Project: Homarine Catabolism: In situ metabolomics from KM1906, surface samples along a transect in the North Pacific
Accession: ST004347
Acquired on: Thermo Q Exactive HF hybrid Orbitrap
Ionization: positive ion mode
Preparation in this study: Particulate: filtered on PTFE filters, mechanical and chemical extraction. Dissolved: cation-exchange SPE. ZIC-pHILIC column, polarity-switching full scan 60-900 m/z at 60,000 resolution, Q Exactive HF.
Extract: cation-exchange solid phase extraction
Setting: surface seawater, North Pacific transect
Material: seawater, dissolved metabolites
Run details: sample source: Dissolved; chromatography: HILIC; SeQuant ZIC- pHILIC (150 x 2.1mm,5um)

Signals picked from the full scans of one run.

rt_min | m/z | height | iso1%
10.87 | 106.052 | 1.6e4 | -
10.87 | 139.050 | 1.6e4 | -
10.88 | 140.144 | 1.7e4 | -
10.88 | 239.128 | 1.6e4 | -
10.91 | 179.074 | 7.1e4 | -
10.91 | 680.481 | 1.6e4 | -
10.91 | 123.117 | 1.5e4 | -
10.93 | 215.038 | 3.1e4 | -
10.93 | 134.101 | 2.7e4 | -
10.93 | 214.984 | 2.7e4 | -
10.93 | 140.082 | 2.2e4 | -
10.93 | 73.085 | 1.5e4 | -
10.94 | 249.013 | 2.0e4 | -
10.94 | 369.958 | 1.8e4 | -
10.94 | 146.093 | 1.5e4 | -
10.96 | 179.056 | 5.5e4 | -
10.96 | 316.189 | 3.1e4 | -
10.96 | 325.033 | 2.1e4 | -
10.96 | 154.025 | 2.0e4 | -
10.96 | 273.959 | 1.5e4 | -
10.97 | 110.072 | 6.2e4 | -
10.97 | 213.074 | 4.6e4 | -
10.97 | 225.087 | 2.8e4 | -
10.97 | 222.113 | 2.3e4 | -
10.97 | 416.374 | 1.5e4 | -
10.99 | 129.041 | 2.7e4 | -
10.99 | 243.002 | 2.7e4 | -
10.99 | 282.995 | 2.3e4 | -
10.99 | 195.028 | 1.9e4 | -
10.99 | 224.113 | 1.7e4 | -
10.99 | 174.994 | 1.6e4 | -
10.99 | 211.006 | 1.6e4 | -
10.99 | 122.072 | 1.6e4 | -
10.99 | 304.248 | 1.5e4 | -
11.00 | 177.030 | 6.7e4 | -
11.00 | 214.004 | 6.0e4 | -
11.00 | 343.055 | 4.9e4 | -
11.00 | 212.040 | 4.5e4 | -
11.00 | 60.058 | 3.5e4 | -
11.00 | 332.985 | 3.1e4 | -
11.00 | 197.096 | 2.9e4 | -
11.00 | 288.060 | 2.8e4 | -
11.00 | 176.007 | 2.2e4 | -
11.00 | 250.047 | 2.1e4 | -
11.00 | 147.074 | 2.1e4 | -
11.00 | 278.012 | 2.0e4 | -
11.00 | 92.071 | 1.9e4 | -
11.00 | 447.347 | 1.8e4 | -
11.00 | 201.038 | 1.8e4 | -
11.00 | 142.997 | 1.6e4 | -
11.02 | 279.976 | 2.7e4 | -
11.02 | 171.074 | 2.3e4 | -
11.02 | 161.129 | 1.8e4 | -
11.02 | 369.135 | 1.8e4 | -
11.02 | 201.087 | 1.7e4 | -
11.02 | 234.071 | 1.6e4 | -
11.04 | 132.043 | 2.8e4 | -
11.04 | 171.051 | 2.4e4 | -
11.04 | 189.985 | 2.1e4 | -
11.04 | 112.072 | 2.1e4 | -
11.04 | 149.117 | 1.9e4 | -
11.05 | 129.066 | 2.2e4 | -
11.05 | 196.062 | 1.9e4 | -
11.05 | 360.324 | 1.8e4 | -
11.05 | 115.087 | 1.5e4 | -
11.07 | 276.978 | 2.7e4 | -
11.07 | 227.268 | 1.8e4 | -
11.07 | 456.883 | 1.7e4 | -
11.07 | 360.181 | 1.6e4 | -
11.08 | 84.058 | 2.7e4 | -
11.08 | 256.059 | 1.8e4 | -
11.08 | 140.144 | 1.6e4 | -
11.08 | 100.040 | 1.5e4 | -
11.10 | 165.068 | 2.0e4 | -
11.10 | 141.955 | 1.8e4 | -
11.11 | 188.948 | 1.6e4 | -
11.13 | 63.064 | 2.9e4 | -
11.13 | 153.091 | 1.8e4 | -
11.13 | 140.107 | 1.8e4 | -
11.19 | 381.298 | 1.6e4 | -
11.21 | 353.936 | 2.0e4 | -
11.21 | 303.119 | 1.8e4 | -
11.21 | 142.996 | 1.5e4 | -
11.22 | 338.870 | 2.9e4 | -
11.22 | 477.869 | 1.7e4 | -
11.22 | 240.087 | 1.6e4 | -
11.22 | 193.095 | 1.5e4 | -
11.24 | 209.048 | 4.2e4 | -
11.24 | 475.894 | 1.6e4 | -
11.26 | 234.134 | 2.3e4 | -
11.26 | 552.872 | 1.8e4 | -
11.27 | 230.917 | 3.3e4 | -
11.27 | 333.056 | 1.8e4 | -
11.29 | 296.918 | 2.3e4 | -
11.29 | 238.986 | 2.2e4 | -
11.29 | 322.867 | 2.2e4 | -
11.29 | 84.058 | 2.1e4 | -
11.30 | 438.829 | 2.2e4 | -
11.30 | 141.984 | 1.9e4 | -
11.30 | 436.854 | 1.6e4 | -
11.30 | 351.938 | 1.6e4 | -
11.30 | 390.965 | 1.6e4 | -
11.32 | 357.099 | 1.7e4 | -
11.32 | 304.900 | 1.7e4 | -
11.32 | 82.014 | 1.5e4 | -
11.33 | 356.881 | 7.8e4 | 25
11.33 | 300.885 | 7.5e4 | -
11.33 | 378.863 | 4.8e4 | -
11.33 | 210.998 | 2.8e4 | -
11.33 | 127.087 | 2.3e4 | -
11.33 | 195.122 | 1.8e4 | -
11.33 | 198.149 | 1.7e4 | -
11.35 | 416.848 | 2.7e4 | -
11.35 | 124.051 | 2.1e4 | -
11.35 | 97.065 | 1.6e4 | -
11.36 | 315.921 | 4.2e4 | -
11.36 | 280.900 | 3.6e4 | -
11.36 | 101.116 | 2.9e4 | -
11.36 | 246.109 | 1.9e4 | -
11.36 | 227.269 | 1.8e4 | -
11.38 | 206.103 | 3.9e4 | -
11.38 | 358.877 | 1.9e4 | -
11.40 | 161.009 | 3.4e4 | -
11.40 | 151.112 | 1.5e4 | -
11.41 | 130.050 | 3.5e4 | -
11.41 | 268.250 | 3.4e4 | -
11.41 | 208.127 | 2.0e4 | -
11.43 | 146.093 | 7.3e4 | -
11.43 | 116.053 | 1.7e4 | -
11.43 | 191.111 | 1.6e4 | -
11.44 | 139.027 | 6.3e4 | -
11.44 | 147.077 | 5.1e4 | -
11.44 | 83.086 | 2.3e4 | -
11.44 | 333.129 | 2.2e4 | -
11.44 | 193.095 | 2.2e4 | -
11.44 | 95.019 | 2.1e4 | -
11.44 | 122.072 | 1.6e4 | -
11.44 | 170.154 | 1.6e4 | -
11.46 | 189.087 | 2.2e4 | -
11.46 | 84.045 | 1.6e4 | -
11.46 | 261.144 | 1.5e4 | -
11.47 | 89.035 | 1.9e4 | -
11.47 | 155.107 | 1.8e4 | -
11.49 | 398.023 | 4.0e4 | 40
11.49 | 564.985 | 2.5e4 | -
11.49 | 161.129 | 2.0e4 | -
11.49 | 467.119 | 1.8e4 | -
11.49 | 159.157 | 1.7e4 | -
11.49 | 252.046 | 1.7e4 | -
11.49 | 302.882 | 1.5e4 | -
11.50 | 454.018 | 4.6e4 | -
11.50 | 133.061 | 2.9e4 | -
11.50 | 377.043 | 2.0e4 | -
11.50 | 128.144 | 1.9e4 | -
11.52 | 316.955 | 2.4e4 | -
11.52 | 648.963 | 1.8e4 | -
11.54 | 415.018 | 3.0e4 | -
11.54 | 155.043 | 2.8e4 | -
11.54 | 103.051 | 2.2e4 | -
11.54 | 204.087 | 1.9e4 | -
11.54 | 417.051 | 1.8e4 | -
11.54 | 72.045 | 1.5e4 | -
11.54 | 458.995 | 1.5e4 | -
11.55 | 496.980 | 2.8e4 | -
11.55 | 570.985 | 2.8e4 | -
11.55 | 204.054 | 2.2e4 | -
11.57 | 727.086 | 4.6e4 | -
11.57 | 374.041 | 3.4e4 | -
11.57 | 117.066 | 3.3e4 | -
11.57 | 391.012 | 2.4e4 | -
11.57 | 412.994 | 2.0e4 | -
11.57 | 771.050 | 1.8e4 | -
11.57 | 256.166 | 1.7e4 | -
11.57 | 765.071 | 1.7e4 | -
11.58 | 432.029 | 6.5e4 | 29
11.58 | 430.996 | 6.0e4 | -
11.58 | 705.104 | 3.9e4 | -
11.58 | 476.000 | 2.3e4 | -
11.58 | 113.071 | 1.7e4 | -
11.58 | 138.066 | 1.7e4 | -
11.60 | 416.051 | 3.8e4 | -
11.60 | 509.011 | 3.0e4 | -
11.60 | 749.068 | 2.9e4 | -
11.60 | 530.993 | 2.9e4 | -
11.60 | 314.147 | 2.2e4 | -
11.60 | 556.989 | 2.1e4 | -
11.60 | 634.967 | 1.9e4 | -
11.60 | 128.082 | 1.6e4 | -
11.61 | 309.108 | 2.2e4 | -
11.61 | 437.000 | 1.5e4 | -
11.66 | 90.056 | 7.7e4 | -
11.66 | 360.150 | 3.0e4 | -
11.66 | 124.051 | 2.2e4 | -
11.66 | 220.926 | 1.6e4 | -
11.66 | 142.997 | 1.5e4 | -
11.68 | 77.039 | 3.0e4 | -
11.68 | 277.098 | 2.3e4 | -
11.68 | 334.090 | 2.0e4 | -
11.69 | 381.298 | 2.3e4 | -
11.69 | 107.061 | 1.7e4 | -
